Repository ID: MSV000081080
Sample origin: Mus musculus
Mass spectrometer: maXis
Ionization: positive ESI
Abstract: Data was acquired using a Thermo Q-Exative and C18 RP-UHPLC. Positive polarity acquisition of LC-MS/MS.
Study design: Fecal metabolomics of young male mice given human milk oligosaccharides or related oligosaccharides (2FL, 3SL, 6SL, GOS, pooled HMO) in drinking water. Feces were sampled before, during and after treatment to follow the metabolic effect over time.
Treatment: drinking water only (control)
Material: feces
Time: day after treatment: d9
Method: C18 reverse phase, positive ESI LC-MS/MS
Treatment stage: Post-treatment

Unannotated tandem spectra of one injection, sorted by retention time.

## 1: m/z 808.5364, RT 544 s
Product m/z:
99.0798 103.0398 115.0747 117.0921 175.1326 389.2496 447.2922 505.3315 621.4222 808.5337
INTENSITY:
4 4 4 7 5 5 4 5 4 100

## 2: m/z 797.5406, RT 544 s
Product m/z:
103.0398 117.0894 161.0799 175.1325 375.1963 389.2497 433.2424 491.2852 607.3702 665.4107
INTENSITY:
83 100 65 43 50 41 58 58 45 54

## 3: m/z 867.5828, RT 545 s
Product m/z:
117.0925 177.1156 186.1234 233.1752 389.2462 435.2553 447.2906 609.3851 864.8946 867.5809
INTENSITY:
10 8 10 6 6 6 10 7 8 100

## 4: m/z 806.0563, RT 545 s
Product m/z:
108.0827 115.0742 117.0881 175.1317 313.2013 433.2392 448.3036 505.3338 563.3817 781.5026
INTENSITY:
53 50 50 100 40 66 45 60 42 55

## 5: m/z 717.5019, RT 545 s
Product m/z:
117.0902 175.1323 233.1747 331.2083 389.2485 447.2910 505.3294 563.3784 621.4136 679.4582
INTENSITY:
97 54 40 46 73 100 63 50 57 37

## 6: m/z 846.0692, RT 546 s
Product m/z:
117.0891 175.1344 233.1752 447.2927 621.4132 623.3832 679.4553 739.4817 797.5278 846.0669
INTENSITY:
6 10 5 5 5 5 5 5 7 100

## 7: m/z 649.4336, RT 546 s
Product m/z:
108.0844 115.0755 117.0892 133.0851 157.1224 175.1315 233.1725 389.2577 393.1964 419.2458
INTENSITY:
65 52 100 54 60 54 51 74 58 47

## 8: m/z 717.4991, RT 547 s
Product m/z:
117.0895 175.1320 331.2046 389.2462 447.2872 505.3289 506.3362 563.3708 621.4143 679.4564
INTENSITY:
64 50 48 92 100 84 51 62 58 75

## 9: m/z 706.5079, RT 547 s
Product m/z:
87.0423 108.0838 115.0744 117.0899 133.0851 157.1200 175.1328 403.2421 702.7782 703.7805
INTENSITY:
52 47 62 94 58 57 100 44 56 58

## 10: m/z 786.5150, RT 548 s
Product m/z:
115.0745 117.0533 117.0919 175.1314 186.1209 389.2508 447.2885 505.2938 757.5114 786.5142
INTENSITY:
5 6 8 9 6 5 7 5 5 100

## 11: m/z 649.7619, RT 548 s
Product m/z:
103.0365 108.0830 115.0748 117.0916 133.0871 177.1103 389.2460 447.2874 505.3211 649.7532
INTENSITY:
13 12 15 19 15 13 18 12 17 100

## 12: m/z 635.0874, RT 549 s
Product m/z:
115.0734 117.0912 133.0835 331.2044 395.7456 447.2816 451.2439 512.8008 567.3231 621.4051
INTENSITY:
100 94 89 47 48 66 64 55 65 52

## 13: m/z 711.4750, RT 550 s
Product m/z:
115.0745 117.0880 133.0841 175.1291 391.2242 393.2064 403.2322 435.2482 565.3439 600.3654
INTENSITY:
74 78 100 68 75 68 64 67 68 63

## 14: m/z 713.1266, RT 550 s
Product m/z:
87.0435 99.0786 115.0744 117.0899 175.1310 177.1100 391.2210 447.2780 505.3260 713.1218
INTENSITY:
7 7 8 16 6 7 7 7 7 100

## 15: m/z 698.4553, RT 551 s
Product m/z:
89.0585 99.0785 117.0895 133.0854 157.1181 175.1302 216.1335 425.2485 681.4258 698.4499
INTENSITY:
5 7 6 10 5 7 5 5 6 100

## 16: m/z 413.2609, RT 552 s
Product m/z:
99.0779 119.0819 143.1264 189.0124 301.1370 334.1982 355.1817 411.3037 411.4579 413.2592
INTENSITY:
12 20 14 41 93 13 17 14 17 100

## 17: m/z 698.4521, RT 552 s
Product m/z:
87.0424 103.0380 117.0901 133.0852 157.1174 461.2861 505.3224 507.3048 607.3867 698.4488
INTENSITY:
10 7 8 10 6 7 7 8 8 100

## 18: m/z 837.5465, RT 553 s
Product m/z:
115.0723 117.0890 233.1707 331.2052 409.2602 505.3236 665.4001 723.4397 781.4852 837.5433
INTENSITY:
4 6 5 3 4 4 3 6 4 100

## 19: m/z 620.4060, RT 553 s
Product m/z:
331.9500 351.9547 393.9661 413.9719 455.9807 475.9870 477.9841 539.9996 558.0089 620.4024
INTENSITY:
14 14 23 14 24 20 39 100 33 21

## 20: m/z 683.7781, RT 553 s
Product m/z:
87.0418 99.0780 108.0830 117.0882 133.0838 175.1316 177.1115 389.2342 505.3274 683.7726
INTENSITY:
6 9 6 11 6 6 6 8 7 100

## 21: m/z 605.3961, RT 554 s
Product m/z:
99.0812 115.0748 117.0897 133.0847 313.1935 389.2458 447.2905 519.3229 603.3981 605.3895
INTENSITY:
8 10 10 12 13 10 11 10 12 100

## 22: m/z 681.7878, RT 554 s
Product m/z:
99.0778 115.0723 117.0889 133.0873 177.1090 233.1725 491.3109 505.3265 535.3436 667.4068
INTENSITY:
66 82 100 95 78 73 60 68 56 60

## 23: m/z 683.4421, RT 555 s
Product m/z:
115.0726 117.0898 157.1194 188.0979 433.2489 447.2885 448.2883 505.3268 679.4495 683.4375
INTENSITY:
5 12 7 5 5 7 6 10 4 100

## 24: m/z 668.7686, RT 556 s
Product m/z:
108.0849 115.0741 133.0833 151.0854 175.1336 177.1094 389.2471 447.2875 475.2981 668.7609
INTENSITY:
7 10 9 9 8 9 11 9 7 100

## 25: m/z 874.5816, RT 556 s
Product m/z:
117.0899 157.1185 175.1310 186.1223 235.1563 389.2429 506.3322 621.4164 623.3890 874.5801
INTENSITY:
5 4 9 4 6 4 4 5 4 100

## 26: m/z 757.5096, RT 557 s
Product m/z:
117.0886 175.1307 233.1726 389.2437 447.2861 505.3299 506.3281 563.3708 621.4069 757.5089
INTENSITY:
4 3 2 4 5 2 3 4 3 100

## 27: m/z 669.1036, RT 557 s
Product m/z:
115.0750 117.0890 133.0835 233.1711 331.2021 393.2014 447.2873 505.3276 563.3629 669.0997
INTENSITY:
7 11 7 6 6 6 8 6 6 100

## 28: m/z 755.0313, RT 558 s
Product m/z:
117.0896 175.1302 186.1214 233.1722 389.2451 447.2870 505.3263 563.3693 621.4110 679.4496
INTENSITY:
96 35 50 43 77 100 94 58 80 46

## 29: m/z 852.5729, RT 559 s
Product m/z:
117.0910 157.1199 175.1326 447.2872 463.2815 505.3311 695.4569 753.4853 811.5245 852.5720
INTENSITY:
9 4 7 4 4 5 4 3 4 100

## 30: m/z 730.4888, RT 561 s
Product m/z:
115.0757 117.0889 175.1323 177.1121 347.2014 411.2379 447.2863 593.3751 697.4279 728.9882
INTENSITY:
100 94 88 78 72 72 84 80 72 75

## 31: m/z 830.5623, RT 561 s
Product m/z:
108.0843 117.0889 175.1332 215.1431 389.2510 419.2551 447.2936 505.3347 709.4720 830.5632
INTENSITY:
4 5 3 3 4 5 5 3 3 100

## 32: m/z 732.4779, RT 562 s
Product m/z:
108.0866 117.0907 133.0843 166.0878 177.1137 347.2065 389.2400 563.3708 593.3661 732.4759
INTENSITY:
6 13 5 6 8 5 6 4 6 100

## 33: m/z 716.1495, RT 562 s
Product m/z:
87.0413 99.0788 115.0738 117.0911 133.0849 166.0885 175.1345 177.1101 363.1996 381.2356
INTENSITY:
42 64 44 100 93 45 43 61 57 52

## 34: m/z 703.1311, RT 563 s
Product m/z:
89.0597 99.0800 117.0918 133.0861 144.0782 175.1339 432.2679 447.2882 449.2744 703.1289
INTENSITY:
4 5 5 8 5 7 4 4 5 100

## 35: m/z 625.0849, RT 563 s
Product m/z:
413.9776 455.9865 475.9921 477.9895 540.0057 541.0109 558.0152 622.0284 623.0315 625.0787
INTENSITY:
3 3 4 6 13 4 4 100 39 18

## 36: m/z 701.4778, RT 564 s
Product m/z:
115.0763 117.0903 175.1310 177.1117 333.1866 361.2180 405.2457 419.2570 477.3049 609.3791
INTENSITY:
90 100 63 75 76 55 81 58 64 57

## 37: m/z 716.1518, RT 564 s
Product m/z:
89.0591 108.0850 117.0904 133.0852 175.1340 188.1029 447.2863 505.3343 699.4075 712.4683
INTENSITY:
41 40 100 80 62 40 40 69 44 42

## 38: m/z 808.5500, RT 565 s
Product m/z:
117.0914 175.1328 389.2492 433.2766 447.2898 491.3158 505.3346 549.3592 563.3746 808.5491
INTENSITY:
2 3 3 3 3 4 4 2 2 100

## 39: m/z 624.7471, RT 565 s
Product m/z:
393.9703 413.9743 455.9877 475.9934 477.9882 540.0060 558.0142 622.0289 623.0311 624.7456
INTENSITY:
3 2 2 2 4 12 4 100 16 6

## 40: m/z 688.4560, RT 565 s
Product m/z:
108.0831 117.0915 133.0858 175.1347 177.1118 391.2327 432.2650 512.8253 549.3530 688.4521
INTENSITY:
6 6 9 4 4 6 4 4 4 100

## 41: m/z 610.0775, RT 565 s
Product m/z:
117.0910 157.1191 175.1347 371.2397 387.2278 389.2495 391.2287 447.2880 505.3349 610.0699
INTENSITY:
9 8 11 9 8 17 9 12 14 100

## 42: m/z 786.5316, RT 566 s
Product m/z:
117.0897 313.1962 389.2488 447.2876 505.3329 563.3738 621.4114 679.4514 737.4924 786.5310
INTENSITY:
3 2 3 6 3 3 4 3 2 100

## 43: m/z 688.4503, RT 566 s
Product m/z:
115.0733 117.0886 157.1215 175.1332 233.1725 331.1994 505.3233 553.3133 669.4025 688.4462
INTENSITY:
5 8 6 5 4 4 5 4 4 100

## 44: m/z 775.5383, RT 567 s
Product m/z:
117.0892 157.1205 175.1314 389.2464 447.2870 505.3299 563.3694 621.4122 679.4501 737.4932
INTENSITY:
65 35 51 80 100 63 48 43 50 29

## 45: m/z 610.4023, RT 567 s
Product m/z:
115.0722 233.1701 331.2036 377.2084 381.2276 389.2462 447.2903 505.3260 563.3666 610.3988
INTENSITY:
10 10 9 8 8 10 9 13 10 100

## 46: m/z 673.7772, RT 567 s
Product m/z:
115.0771 117.0898 157.1192 175.1324 405.2366 447.2914 461.7860 667.4142 672.1660 673.7709
INTENSITY:
4 7 4 7 4 4 4 4 4 100

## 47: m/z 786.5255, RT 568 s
Product m/z:
117.0894 175.1298 389.2443 447.2841 505.3275 563.3661 621.4070 679.4473 737.4849 786.5255
INTENSITY:
4 2 5 5 3 4 3 3 4 100

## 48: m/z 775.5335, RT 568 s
Product m/z:
117.0889 175.1304 313.1931 389.2444 447.2844 505.3238 563.3666 621.4077 679.4515 737.4893
INTENSITY:
69 58 37 68 69 100 71 62 37 39

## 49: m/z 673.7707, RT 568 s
Product m/z:
108.0832 115.0727 117.0884 166.0856 175.1297 389.2389 447.2841 509.2877 639.3760 673.7664
INTENSITY:
5 4 6 4 5 4 6 4 5 100

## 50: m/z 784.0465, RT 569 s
Product m/z:
175.1302 389.2444 447.2856 505.3255 563.3663 621.4089 780.8296 781.1636 781.4979 781.8363
INTENSITY:
52 57 62 71 51 55 77 100 95 47

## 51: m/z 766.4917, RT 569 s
Product m/z:
87.0414 99.0784 108.0828 115.0735 117.0883 157.1216 166.0889 175.1299 233.1713 766.4915
INTENSITY:
9 8 8 14 25 8 7 16 10 100

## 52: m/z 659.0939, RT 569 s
Product m/z:
87.0414 89.0572 99.0781 117.0879 133.0836 177.1053 419.2513 463.2787 493.2857 659.0894
INTENSITY:
5 5 7 12 6 5 5 5 6 100

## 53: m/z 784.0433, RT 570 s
Product m/z:
117.0884 175.1294 389.2437 447.2828 505.3231 563.3630 679.4476 780.8256 781.1570 781.4937
INTENSITY:
78 66 83 88 100 69 66 64 66 95

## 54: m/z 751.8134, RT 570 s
Product m/z:
117.0898 144.0727 157.1208 175.1287 233.1690 405.2315 425.2566 439.2638 565.3434 751.8111
INTENSITY:
5 4 6 5 5 4 4 6 4 100

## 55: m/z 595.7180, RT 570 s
Product m/z:
115.0720 117.0875 144.0712 233.1707 433.2306 447.2794 505.3177 563.3650 582.3785 595.7169
INTENSITY:
9 7 11 8 11 15 10 8 7 100

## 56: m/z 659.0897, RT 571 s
Product m/z:
115.0704 117.0880 389.2383 433.2602 447.2812 505.3224 512.3043 581.3323 621.3957 659.0854
INTENSITY:
5 10 6 4 9 4 4 5 4 100

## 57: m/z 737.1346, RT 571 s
Product m/z:
99.0773 115.0728 117.0867 175.1263 177.1074 381.2174 490.2936 505.3127 541.3262 737.1322
INTENSITY:
4 3 8 7 4 4 4 4 4 100

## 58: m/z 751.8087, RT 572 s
Product m/z:
87.0442 99.0797 117.0859 133.0817 157.1199 175.1280 447.2763 491.3026 621.4042 751.8051
INTENSITY:
4 4 7 6 4 6 5 4 6 100

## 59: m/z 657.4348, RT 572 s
Product m/z:
117.0883 175.1275 371.2300 389.2402 447.2792 483.2909 505.3187 537.3121 563.3621 654.4098
INTENSITY:
72 93 56 82 94 66 100 53 54 71

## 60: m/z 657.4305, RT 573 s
Product m/z:
117.0868 175.1285 233.1637 331.1953 351.2137 389.2383 447.2786 581.3243 621.3976 653.3907
INTENSITY:
98 75 61 60 59 50 100 55 61 62

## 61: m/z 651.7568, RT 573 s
Product m/z:
115.0705 117.0873 313.1885 363.1866 389.2386 421.2260 425.2488 447.2780 479.2692 541.3300
INTENSITY:
62 72 56 65 62 90 86 100 59 69

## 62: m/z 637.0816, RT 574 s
Product m/z:
117.0868 175.1279 377.2027 389.2372 403.2365 435.2414 447.2778 461.2739 505.3183 563.3610
INTENSITY:
100 78 64 68 87 67 100 63 71 79

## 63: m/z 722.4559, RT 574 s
Product m/z:
115.0708 117.0868 133.0809 173.0932 175.1259 313.1821 363.1876 393.1951 621.3954 722.4539
INTENSITY:
3 5 8 3 3 3 3 3 3 100

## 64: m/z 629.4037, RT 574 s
Product m/z:
87.0414 115.0699 117.0881 177.1058 389.2378 447.2794 493.2834 505.3177 621.3987 629.3957
INTENSITY:
5 5 6 5 6 5 5 6 5 100

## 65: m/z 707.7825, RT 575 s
Product m/z:
117.0872 133.0835 157.1170 175.1286 177.1068 381.2227 424.2543 482.2944 505.3148 707.7780
INTENSITY:
6 5 4 4 3 3 5 3 4 100

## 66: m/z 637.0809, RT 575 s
Product m/z:
108.0830 117.0873 133.0806 175.1280 377.2019 389.2392 432.2522 438.2748 447.2781 519.3145
INTENSITY:
43 44 44 62 64 49 43 52 100 44

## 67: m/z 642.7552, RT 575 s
Product m/z:
117.0860 377.1982 380.2359 389.2366 447.2771 461.2764 505.3190 548.3375 621.3975 639.3920
INTENSITY:
85 44 43 77 70 44 100 57 51 60

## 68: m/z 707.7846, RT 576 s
Product m/z:
117.0873 133.0826 157.1182 175.1280 177.1074 233.1685 393.1972 479.2752 653.3870 707.7829
INTENSITY:
4 3 3 4 4 3 4 3 3 100

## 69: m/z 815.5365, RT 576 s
Product m/z:
117.0880 186.1174 389.2402 447.2781 505.3191 563.3609 621.3986 679.4387 737.4793 815.5359
INTENSITY:
4 3 3 5 5 4 4 3 3 100

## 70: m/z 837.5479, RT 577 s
Product m/z:
389.2399 433.2622 491.3060 505.3204 549.3488 607.3844 723.4630 785.4919 785.8220 837.5484
INTENSITY:
3 3 4 4 4 3 3 4 4 100

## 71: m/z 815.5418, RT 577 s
Product m/z:
117.0883 175.1289 389.2418 447.2842 505.3228 563.3613 621.4042 679.4435 737.4822 815.5417
INTENSITY:
5 2 3 5 4 3 3 4 3 100

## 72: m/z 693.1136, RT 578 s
Product m/z:
115.0722 117.0875 133.0844 175.1311 177.1099 233.1684 431.2675 447.2768 567.3246 693.1102
INTENSITY:
4 4 5 3 4 4 3 4 3 100

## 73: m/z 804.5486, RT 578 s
Product m/z:
117.0881 175.1284 186.1188 233.1691 389.2434 447.2823 505.3232 563.3629 621.4025 679.4427
INTENSITY:
82 51 39 52 81 100 84 66 58 56

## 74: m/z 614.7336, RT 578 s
Product m/z:
99.0771 117.0883 157.1163 313.1891 389.2415 446.2750 447.2823 505.3257 563.3616 614.7274
INTENSITY:
5 5 4 4 12 4 7 5 7 100

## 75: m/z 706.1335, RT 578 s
Product m/z:
115.0718 117.0880 133.0835 389.2390 447.2773 491.3101 563.3611 683.3994 702.4365 702.7736
INTENSITY:
50 98 59 57 54 45 64 45 100 72

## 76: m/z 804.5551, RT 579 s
Product m/z:
117.0891 175.1297 233.1717 389.2451 447.2848 505.3254 563.3661 621.4072 679.4468 795.5298
INTENSITY:
100 58 46 89 95 84 66 85 69 48

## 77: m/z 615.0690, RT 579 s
Product m/z:
117.0887 313.1934 380.2342 389.2454 405.2413 417.2587 447.2837 463.2765 505.3244 615.0660
INTENSITY:
6 5 4 6 5 4 9 5 7 100

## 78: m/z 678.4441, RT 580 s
Product m/z:
87.0431 117.0881 133.0831 175.1310 186.1230 349.1775 363.1957 417.2513 447.2853 678.4396
INTENSITY:
4 6 7 6 3 3 3 3 3 100

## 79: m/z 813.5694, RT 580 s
Product m/z:
117.0888 175.1303 389.2446 447.2881 505.3249 506.3279 563.3679 621.4073 679.4450 756.1476
INTENSITY:
60 62 100 83 68 47 73 84 67 52

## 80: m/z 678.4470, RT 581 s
Product m/z:
87.0429 108.0841 115.0731 117.0897 175.1304 367.2125 447.2836 505.3254 621.4114 678.4443
INTENSITY:
4 4 5 8 6 4 4 5 4 100

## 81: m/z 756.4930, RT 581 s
Product m/z:
115.0732 117.0903 133.0844 349.1807 367.2189 419.2592 439.7677 447.2786 753.4930 756.4929
INTENSITY:
4 4 7 3 3 3 4 4 4 100

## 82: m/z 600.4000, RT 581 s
Product m/z:
115.0734 117.0895 175.1294 331.2019 389.2441 419.2574 447.2854 535.3378 563.3671 600.3951
INTENSITY:
7 5 6 4 8 6 7 7 8 100

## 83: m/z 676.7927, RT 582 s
Product m/z:
117.0890 175.1302 233.1734 363.1984 389.2466 396.2332 421.2348 438.2829 447.2910 505.3290
INTENSITY:
100 76 54 56 63 51 49 49 81 91

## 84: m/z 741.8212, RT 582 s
Product m/z:
99.0791 117.0894 133.0852 177.1104 333.1848 419.2593 449.2728 519.3241 667.4149 741.8192
INTENSITY:
4 4 4 5 3 3 3 4 3 100

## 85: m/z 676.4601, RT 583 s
Product m/z:
117.0902 175.1320 380.2411 389.2485 447.2898 505.3302 563.3714 621.4123 672.7675 673.1050
INTENSITY:
81 53 64 100 84 65 63 54 58 87

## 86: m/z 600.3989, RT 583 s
Product m/z:
117.0878 175.1303 303.1779 313.1968 361.2143 395.2462 447.2886 505.3390 563.3716 600.3970
INTENSITY:
6 6 8 7 5 5 9 7 8 100

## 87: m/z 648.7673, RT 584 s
Product m/z:
87.0422 115.0737 117.0898 133.0840 233.1719 389.2497 435.2513 447.2918 551.3344 648.7609
INTENSITY:
6 6 11 6 5 7 5 5 5 100

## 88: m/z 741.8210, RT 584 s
Product m/z:
99.0795 115.0747 117.0897 133.0851 157.1206 233.1742 424.2647 461.2852 695.4517 741.8192
INTENSITY:
3 5 3 3 3 3 3 3 3 100

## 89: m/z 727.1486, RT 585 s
Product m/z:
99.0781 117.0894 133.0860 157.1203 175.1317 347.2006 381.2325 449.2632 678.4412 727.1432
INTENSITY:
3 3 3 4 3 3 3 3 4 100

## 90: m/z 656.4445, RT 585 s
Product m/z:
117.0893 175.1317 233.1720 374.2230 389.2474 432.2657 435.2535 447.2909 461.2833 563.3726
INTENSITY:
47 56 38 42 54 40 41 100 41 41

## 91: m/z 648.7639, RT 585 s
Product m/z:
117.0890 157.1205 175.1313 177.1100 389.2488 391.2275 447.2883 506.3311 563.3724 648.7590
INTENSITY:
8 5 9 4 4 5 7 4 6 100

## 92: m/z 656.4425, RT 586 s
Product m/z:
117.0900 133.0835 389.2468 432.2633 435.2531 447.2904 490.3073 505.3310 519.3240 621.4141
INTENSITY:
85 48 100 74 56 66 58 61 66 52

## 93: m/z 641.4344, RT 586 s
Product m/z:
117.0901 313.1963 381.2325 389.2469 391.2287 439.2730 447.2901 468.2954 505.3306 621.4133
INTENSITY:
100 51 60 71 53 52 75 70 50 51

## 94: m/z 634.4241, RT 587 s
Product m/z:
108.0852 115.0744 117.0881 175.1308 233.1735 389.2473 405.2403 447.2892 505.3281 634.4172
INTENSITY:
4 7 8 6 4 5 5 4 6 100

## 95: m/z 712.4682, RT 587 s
Product m/z:
108.0859 115.0731 117.0892 133.0836 175.1319 377.2110 405.2401 424.2652 475.2968 712.4665
INTENSITY:
3 3 8 3 4 3 3 3 3 100

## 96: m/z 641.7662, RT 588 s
Product m/z:
117.0895 381.2344 389.2460 409.2597 439.2731 447.2873 468.2924 468.7901 505.3297 563.3648
INTENSITY:
71 51 57 40 55 100 38 39 41 70

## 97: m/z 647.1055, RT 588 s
Product m/z:
117.0906 389.2455 439.2702 445.2737 447.2861 467.2945 563.3708 623.3979 644.0821 644.4149
INTENSITY:
90 83 53 44 100 48 82 45 61 46

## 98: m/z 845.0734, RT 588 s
Product m/z:
117.0898 389.2467 447.2903 505.3263 563.3691 679.4495 790.1758 790.5123 843.5572 845.0750
INTENSITY:
4 3 4 6 5 4 6 5 6 100

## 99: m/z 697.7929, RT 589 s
Product m/z:
99.0800 115.0732 117.0891 133.0836 175.1316 233.1704 447.2872 535.3398 563.3654 697.7899
INTENSITY:
3 4 6 3 3 4 4 3 3 100

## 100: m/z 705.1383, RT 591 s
Product m/z:
117.0886 313.1962 389.2364 418.2462 418.7504 447.2821 476.2889 505.3162 563.3525 621.4033
INTENSITY:
92 64 100 71 66 76 73 92 68 62
